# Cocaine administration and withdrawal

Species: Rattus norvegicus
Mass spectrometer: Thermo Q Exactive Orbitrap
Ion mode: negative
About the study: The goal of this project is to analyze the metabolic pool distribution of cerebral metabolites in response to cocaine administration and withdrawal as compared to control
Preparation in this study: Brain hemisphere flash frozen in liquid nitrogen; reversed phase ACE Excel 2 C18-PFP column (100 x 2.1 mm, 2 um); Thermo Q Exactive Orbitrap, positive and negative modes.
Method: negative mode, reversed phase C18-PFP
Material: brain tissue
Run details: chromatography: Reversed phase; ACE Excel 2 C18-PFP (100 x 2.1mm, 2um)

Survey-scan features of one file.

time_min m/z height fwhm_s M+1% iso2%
5.82 957.5 9.6e3 4 - -
5.82 812.6 9.0e3 2 - -
5.82 609.1 8.2e3 5 - -
5.82 685.8 3.3e4 6 - -
5.82 361.4 3.2e4 3 38 -
5.82 877.3 3.1e4 9 48 -
5.82 620.2 2.2e4 2 - -
5.82 360.7 1.4e4 3 - -
5.82 757.6 1.4e4 3 - -
5.82 847.9 1.2e4 4 - -
5.82 857.3 1.2e4 4 - -
5.82 775.6 1.1e4 5 - -
5.82 690.5 1.1e4 3 - -
5.82 461.4 1.0e4 5 - -
5.82 483.2 9.4e3 3 - -
5.82 808.0 8.9e3 4 - -
5.82 969.6 8.1e3 3 - -
5.82 294.4 6.8e3 5 - -
5.82 987.2 6.6e3 3 - -
5.83 184.1 1.9e4 3 - -
5.83 951.3 1.9e4 4 - -
5.83 994.2 1.8e4 2 - -
5.83 437.3 1.7e4 3 - -
5.83 720.7 1.4e4 7 - -
5.83 185.1 1.4e4 7 - -
5.83 870.2 1.4e4 3 - -
5.83 505.5 1.3e4 4 - -
5.83 809.8 1.1e4 3 - -
5.83 608.5 1.0e4 4 - -
5.83 421.5 9.5e3 3 - -
5.83 250.3 8.1e3 6 - -
5.83 585.9 7.3e3 3 - -
5.83 121.0 7.1e3 6 - -
5.83 111.2 6.6e3 4 - -
5.84 645.6 6.2e4 11 - -
5.84 368.4 4.4e4 3 - -
5.84 674.2 2.7e4 3 - -
5.84 849.4 2.4e4 9 - -
5.84 794.1 2.1e4 4 - -
5.84 551.6 1.7e4 4 30 -
5.84 860.2 1.6e4 3 - -
5.84 553.7 1.4e4 4 - -
5.84 941.4 1.4e4 4 - -
5.84 727.5 1.4e4 2 - -
5.84 796.1 1.4e4 3 - -
5.84 765.8 1.3e4 3 - -
5.84 706.3 1.2e4 4 - -
5.84 944.6 1.2e4 5 - -
5.84 605.5 1.1e4 4 - -
5.84 852.5 1.1e4 6 - -
5.84 534.6 1.1e4 5 - -
5.84 813.8 1.1e4 2 - -
5.84 983.6 9.2e3 8 - -
5.84 712.6 8.5e3 2 - -
5.84 858.8 8.2e3 6 - -
5.84 379.3 3.9e4 2 31 -
5.84 683.4 2.9e4 2 68 -
5.84 897.7 2.7e4 4 - -
5.84 701.7 2.6e4 3 - -
5.84 915.1 2.5e4 4 - -
5.84 247.3 2.3e4 2 - -
5.84 448.4 2.3e4 3 - -
5.84 443.4 1.9e4 5 - -
5.84 654.4 1.7e4 6 - -
5.84 777.6 1.6e4 4 - -
5.84 602.5 1.4e4 2 - -
5.84 199.2 1.3e4 13 - -
5.84 822.7 1.3e4 3 - -
5.84 821.7 1.2e4 4 - -
5.84 441.4 1.2e4 2 - -
5.84 950.1 1.2e4 2 - -
5.84 864.9 1.0e4 4 - -
5.84 532.2 9.3e3 4 - -
5.84 772.1 8.5e3 6 - -
5.84 628.6 8.4e3 5 - -
5.84 767.6 8.0e3 2 - -
5.84 545.2 7.2e3 4 - -
5.85 637.4 3.4e4 3 - -
5.85 577.8 3.3e4 2 34 -
5.85 661.6 3.3e4 5 - -
5.85 905.4 3.1e4 5 43 -
5.85 930.1 2.2e4 3 67 -
5.85 348.6 1.9e4 3 - -
5.85 442.8 1.8e4 2 - -
5.85 341.3 1.8e4 4 - -
5.85 742.5 1.7e4 3 - -
5.85 589.6 1.7e4 4 - -
5.85 745.4 1.7e4 2 - -
5.85 978.5 1.7e4 3 - -
5.85 845.8 1.5e4 1 - -
5.85 651.9 1.3e4 2 - -
5.85 989.9 1.2e4 2 - -
5.85 729.7 1.2e4 6 - -
5.85 399.5 1.1e4 2 - -
5.85 530.3 1.0e4 3 - -
5.85 805.4 7.7e3 5 - -
5.85 135.0 7.3e3 4 - -
5.86 749.9 2.1e4 3 - -
5.86 636.0 1.6e4 4 - -
5.86 896.0 1.5e4 2 - -
5.86 916.4 1.5e4 6 - -
5.86 913.9 1.3e4 2 - -
5.86 980.9 1.2e4 3 - -
5.86 101.0 1.2e4 6 - -
5.86 197.1 1.0e4 4 - -
5.86 507.5 9.9e3 6 - -
5.86 971.7 9.6e3 3 - -
5.86 801.7 9.3e3 4 - -
5.86 882.0 8.3e3 2 - -
5.86 435.6 8.1e3 4 - -
5.86 993.0 7.9e3 4 - -
5.86 662.9 6.2e4 7 - -
5.86 896.9 4.5e4 6 57 -
5.86 901.3 2.8e4 13 - -
5.86 904.5 2.7e4 3 - -
5.86 931.8 1.4e4 3 - -
5.86 957.1 1.0e4 4 - -
5.86 814.3 1.0e4 3 - -
5.86 765.5 9.6e3 10 - -
5.86 766.6 8.7e3 2 - -
5.86 835.7 7.1e3 7 - -
5.86 868.4 6.9e3 4 - -
5.87 357.2 4.4e4 1 - -
5.87 900.8 3.3e4 6 - -
5.87 903.5 2.4e4 8 - -
5.87 475.3 2.0e4 4 - -
5.87 171.1 1.9e4 8 - -
5.87 115.0 1.8e4 4 - -
5.87 885.7 1.4e4 2 - -
5.87 712.5 1.4e4 4 - -
5.87 344.1 1.3e4 3 - -
5.87 948.3 1.0e4 3 - -
5.87 599.4 7.8e3 7 - -
5.87 552.5 7.1e3 4 - -
5.87 473.9 6.0e4 3 - -
5.87 593.7 2.9e4 3 - -
5.87 808.5 2.4e4 4 - -
5.87 981.9 2.3e4 3 - -
5.87 864.0 1.9e4 6 - -
5.87 822.2 1.8e4 6 - -
5.87 543.9 1.5e4 2 - -
5.87 933.3 1.5e4 2 - -
5.87 849.9 1.3e4 6 - -
5.87 975.3 1.1e4 3 - -
5.87 794.5 9.0e3 6 - -
5.87 266.4 7.9e3 2 - -
5.87 590.9 7.1e3 3 - -
5.88 985.5 2.7e4 2 60 -
5.88 460.4 2.4e4 3 - -
5.88 762.6 2.0e4 2 - -
5.88 795.2 1.9e4 4 - -
5.88 774.7 1.4e4 10 - -
5.88 959.9 1.4e4 9 49 27
5.88 355.4 1.3e4 4 - -
5.88 744.7 1.2e4 2 - -
5.88 828.3 1.2e4 3 - -
5.88 957.6 1.1e4 5 - -
5.88 778.6 1.1e4 2 - -
5.88 927.6 1.0e4 2 - -
5.88 861.6 9.6e3 8 - -
5.88 815.0 9.0e3 4 - -
5.89 622.3 6.2e4 2 - -
5.89 657.1 4.4e4 3 43 -
5.89 643.2 3.8e4 2 - -
5.89 265.3 2.0e4 5 - -
5.89 792.2 1.6e4 4 - -
5.89 678.2 1.5e4 1 - -
5.89 752.7 1.2e4 3 - -
5.89 520.5 1.2e4 5 - -
5.89 878.3 1.2e4 3 - -
5.89 682.1 1.2e4 3 - -
5.89 647.8 1.0e4 3 - -
5.89 966.3 9.0e3 3 - -
5.89 617.5 6.8e3 4 - -
5.89 639.0 4.8e4 2 - -
5.89 902.3 4.1e4 9 - -
5.89 674.7 4.1e4 9 - -
5.89 638.3 4.0e4 3 - -
5.89 888.6 4.0e4 7 - -
5.89 433.3 2.3e4 2 30 -
5.89 848.3 1.6e4 2 - -
5.89 145.0 1.1e4 3 - -
5.89 716.2 1.1e4 2 - -
5.89 883.5 9.3e3 5 - -
5.89 816.3 9.3e3 4 - -
5.89 911.9 8.2e3 4 - -
5.89 942.8 7.9e3 3 62 -
5.89 917.3 6.2e3 4 - -
5.90 891.1 4.3e4 4 - -
5.90 689.3 2.8e4 3 - -
5.90 959.1 1.8e4 8 - -
5.90 730.7 1.5e4 3 - -
5.90 705.6 1.5e4 2 - -
5.90 563.5 1.2e4 2 - -
5.90 720.7 1.1e4 5 - -
5.90 424.3 9.9e3 3 - -
5.90 817.3 9.4e3 2 - -
5.90 535.4 8.1e3 4 - -
5.90 909.8 6.7e3 5 - -
5.91 325.3 3.2e4 4 - -
